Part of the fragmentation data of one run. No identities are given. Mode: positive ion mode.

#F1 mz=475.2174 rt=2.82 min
229.1290,100
171.0424,34
219.0533,19
230.1320,16
70.0071,15
183.1178,6
153.0276,5
104.0045,4

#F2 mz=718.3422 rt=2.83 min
718.3431,100
110.0247,53
457.1487,42
586.2001,28
245.0551,25
253.1042,24
458.1554,18
235.0933,16
213.0619,15
661.3144,14
490.2636,14
669.8069,14
116.0254,14
229.1272,13
609.3334,12
660.8163,12
699.2855,11
102.0056,11
661.8112,11
670.3172,11
302.1541,10
716.3145,10
342.1140,9
547.7856,8
86.0441,8
709.3423,8
324.1011,8
230.0862,8
314.1167,8
169.1011,8
163.0039,7
622.3278,7
568.1860,7
715.3772,7
696.3688,7
342.1698,7

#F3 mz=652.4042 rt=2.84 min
244.1057,100
169.0991,16
245.1089,15
310.1957,14
213.1320,13
440.2430,11
147.0376,11
197.0992,11
185.1335,6
70.0066,5

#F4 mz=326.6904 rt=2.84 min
244.1059,100
169.0991,56
147.0378,53
185.1322,42
70.0069,30
130.0077,27
227.0765,24
213.1310,24
86.0433,22
197.0985,16
72.0231,15
211.1174,11
310.1953,10
183.1174,8
245.1077,8
170.1026,7
83.9895,6
186.1374,5
191.1165,5
110.0241,5
148.0401,4

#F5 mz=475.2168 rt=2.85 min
229.1296,100
171.0417,44
219.0526,23
70.0067,21
230.1348,15
302.1546,11
129.0593,9
120.0368,8
183.1175,7
172.0439,6
155.0435,6
132.0588,5
143.0770,5
147.0358,5
197.0981,5
181.0283,5
163.0026,5
86.0446,5
247.0525,4

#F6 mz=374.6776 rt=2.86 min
244.1423,100
167.0463,81
243.1115,49
185.0608,47
86.0429,42
215.1120,38
147.0750,31
217.1047,30
233.0706,28
245.1442,23
197.0986,20
120.0362,19
149.0217,17
102.0067,16
70.0060,14
244.1123,13
130.0417,12
104.0024,12
83.9892,12
129.0601,12
242.1281,12
292.9703,11
245.1064,11
116.0261,10
373.1740,8
132.0591,7
252.9492,7
122.0224,7
228.1296,7
84.0263,7
226.0908,6
188.0406,6
143.0763,6
71.0100,6
110.0247,6
218.1100,5

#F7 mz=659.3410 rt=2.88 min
245.0908,100
217.1065,24
489.2302,18
246.0945,13
268.1441,10
392.1717,6
490.2348,5
387.2283,5
70.0066,4
171.0787,4

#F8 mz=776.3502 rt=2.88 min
203.0732,100
411.1793,85
340.1340,80
136.0343,31
383.1830,27
412.1835,22
366.1540,19
574.2480,14
384.1862,12
341.1374,12
546.2526,10
225.0950,10
197.0984,10
204.0780,8
229.1283,6
575.2592,5
230.0900,5
365.1678,4

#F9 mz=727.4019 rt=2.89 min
514.2826,100
284.1054,75
397.1969,46
515.2887,29
369.2018,20
186.0924,12
285.1072,12
155.0421,10
398.2015,8
214.0899,7
496.2719,6
286.1558,5
244.1063,5
212.0747,5
215.1100,5
516.2888,4
229.1296,4
230.0878,4
70.0065,4
300.1362,4

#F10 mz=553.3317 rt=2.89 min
229.1292,100
212.0766,30
286.1573,25
357.1985,24
383.2209,22
86.0427,18
553.3300,16
155.0430,16
325.1702,16
245.0939,16
110.0262,15
136.0349,15
440.2441,14
226.0917,14
211.1162,13
183.1163,13
184.0776,13
129.0604,13
70.0068,12
309.1319,11
243.1131,10
227.0744,10
242.1268,9
120.0336,9
230.1322,8
86.0070,7
384.2206,7
171.0409,7
171.0805,7
240.1486,6
211.0894,6
84.0268,6
127.0453,6
167.0515,6
244.1121,6
185.0810,6

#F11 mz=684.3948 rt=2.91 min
230.0882,100
243.1101,81
356.2055,49
215.1113,13
455.2798,12
231.0907,12
244.1131,11
357.2095,10
329.1672,10
86.0430,8
427.2841,6
213.0614,6
217.0902,4

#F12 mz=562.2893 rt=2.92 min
229.1287,100
185.0607,29
203.0730,20
230.1322,15
70.0067,14
104.0040,14
360.1844,10
175.0724,8
130.0435,7
136.0348,5
316.1168,5
129.0598,5

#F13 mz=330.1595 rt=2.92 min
149.0215,100
217.1066,36
70.0072,34
104.9848,23
171.0798,22
245.0922,20
120.0373,18
225.0718,17
110.0243,15
116.0234,14
169.0632,14
129.0616,13
143.0801,12
150.0253,12
72.0241,12
268.1504,11
218.1109,11
141.0629,10
166.0249,8
83.9904,8
71.0100,7
251.9540,7
130.0072,7
169.0983,7
173.0950,6
298.1352,6
316.1510,6
227.0789,6
86.0432,5
226.0713,5
223.1250,5
148.0262,5
208.0426,5
279.1275,5
128.0632,5
290.1421,5

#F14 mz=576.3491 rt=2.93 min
223.1290,100
251.1273,80
211.1163,70
183.1170,59
110.0243,36
326.1924,36
576.3489,18
178.1007,17
116.0251,14
229.1291,12
461.2805,12
224.1319,11
252.1298,10
212.1197,9
327.1950,7
138.0263,7
184.1208,5
439.2858,5
462.2835,4

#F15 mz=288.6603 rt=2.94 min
110.0243,100
223.1295,63
251.1279,38
116.0250,35
178.1011,35
70.0067,16
224.1316,10
86.0427,8
206.1000,6
111.0274,5
138.0253,5
252.1293,5

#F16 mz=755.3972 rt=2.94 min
229.1296,100
440.2425,73
212.0749,53
441.2448,17
244.1053,16
184.0756,14
86.0435,11
230.1324,10
755.3923,10
527.2453,10
343.1815,9
316.1336,9
413.1938,8
423.2152,8
472.2377,8
167.0460,7
213.0780,7
226.0921,6
309.1315,5
326.1585,5
288.1366,4

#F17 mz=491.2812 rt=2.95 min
229.1292,100
136.0344,41
235.1191,21
230.1332,18
70.0072,12
183.1174,7
120.0359,6
137.0396,4
199.0762,4

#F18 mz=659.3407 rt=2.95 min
245.0902,100
217.1066,23
489.2317,16
246.0927,11
268.1436,10
70.0065,8
490.2299,6
392.1704,4

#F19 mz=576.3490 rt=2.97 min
223.1291,100
251.1272,83
211.1162,80
183.1170,64
326.1927,43
110.0242,38
576.3499,18
116.0249,16
178.1006,16
224.1324,16
229.1285,13
252.1301,13
461.2802,12
212.1188,9
138.0257,8
70.0068,8
327.1957,8
184.1200,6
462.2848,5
86.0432,5
206.0999,5
439.2833,4

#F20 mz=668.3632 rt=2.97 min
229.1292,100
212.0749,51
440.2424,44
184.0768,11
230.1317,11
343.1841,10
441.2437,10
201.0949,9
326.1574,8
195.0454,7
309.1292,6
70.0066,5
213.0777,5
423.2150,5
167.0471,5

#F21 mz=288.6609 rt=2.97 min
110.0243,100
223.1292,61
251.1274,33
178.1002,32
116.0256,31
70.0068,13
224.1319,8
86.0431,8
206.0988,5
138.0246,5
111.0270,5
252.1307,5
183.1187,4
179.1027,4

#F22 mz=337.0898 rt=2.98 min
110.0239,100
120.0358,65
167.0507,37
239.0870,37
70.0065,30
201.0948,29
156.0644,29
86.0436,27
244.1403,27
274.9552,20
337.0938,20
309.1271,18
292.9677,18
184.0772,16
121.0396,16
129.0587,16
98.9257,15
116.0256,15
166.0252,14
211.0894,12
125.0263,12
130.0442,12
240.1073,10
195.0538,10
156.0379,10
84.0271,10
177.0712,10
147.0749,9
166.0485,9
212.0720,9
222.0647,9
256.9411,9
261.1189,8
113.0245,8
163.0035,8
143.0776,8

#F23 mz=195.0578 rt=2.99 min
138.0255,100
195.0574,36
132.9158,27
150.9296,26
110.0239,25
90.8956,13
139.0307,12
122.9978,10
148.9338,8
70.9002,8
155.9363,7
108.9899,6
142.9144,5
135.0027,5
173.9509,5
72.8803,5
168.9463,5

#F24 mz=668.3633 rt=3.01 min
229.1287,100
212.0751,57
440.2439,39
341.1678,25
244.1086,19
201.0933,13
245.0873,12
230.1320,10
441.2372,10
184.0775,9
120.0358,8
86.0429,8
243.1119,8
343.1843,8
183.1198,7
309.1269,7
167.0455,7
215.1107,6
278.1316,6
171.0451,6
110.0271,5
70.0058,5
261.1399,5
326.1553,5
344.1785,5
213.0759,4
116.0252,4
423.2159,4

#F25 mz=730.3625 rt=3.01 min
244.1416,100
730.3622,88
340.1178,23
217.1049,20
245.1449,18
488.2815,15
226.1278,11
147.0747,10
70.0065,9
129.0587,7
489.2804,6
459.2003,6
230.0879,5
391.2262,5
167.0466,5

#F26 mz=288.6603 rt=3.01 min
110.0239,100
223.1284,89
178.1011,40
251.1264,36
116.0241,22
70.0070,17
86.0427,16
224.1299,11
138.0262,8
252.1290,6
111.0272,5
179.1012,5
183.1161,5
120.0351,4
235.0985,4

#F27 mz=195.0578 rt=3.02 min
138.0258,100
150.9309,55
195.0571,42
132.9167,39
110.0248,35
123.0001,23
90.8953,17
142.9162,14
139.0289,12
111.9382,9
83.0064,9
88.9170,8
148.9358,7
124.0687,7
100.8922,6
70.8998,6
173.9501,6
134.9557,5
66.9716,5
98.9253,5
72.8802,5
130.9200,4

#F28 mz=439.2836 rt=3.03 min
211.1165,100
183.1170,99
116.0252,23
229.1295,23
324.2119,16
70.0070,14
184.1207,14
86.0429,12
212.1208,11
326.1934,10
126.0122,5
439.2820,5

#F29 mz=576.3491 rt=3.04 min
223.1295,100
211.1162,86
251.1281,80
183.1166,56
326.1924,32
110.0242,28
576.3495,18
116.0249,16
229.1294,15
178.1017,15
224.1334,12
212.1193,11
252.1305,10
138.0252,10
461.2809,10
86.0423,6
129.0598,6
324.2151,5
184.1203,5
70.0065,4
327.1952,4
462.2853,4

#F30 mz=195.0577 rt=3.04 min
138.0258,100
150.9308,32
132.9165,26
110.0249,23
195.0561,20
90.8949,13
122.9988,12
142.9140,7
72.8790,6
83.0059,5
168.9447,4

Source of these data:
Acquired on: impact HD
Preparation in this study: Cultures in diluted BHI, anaerobic, 48 h; extracted with 50% methanol-water; UltiMate 3000 UPLC, Kinetex C18 column (50x2.1 mm, 1.7 um), Maxis Impact Q-TOF, ESI positive mode.
Run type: medium control
Medium: diluted BHI
Time: 48 h
Setting: anaerobic
Extract: 50% methanol-water
Treatment: coffee extract
Project: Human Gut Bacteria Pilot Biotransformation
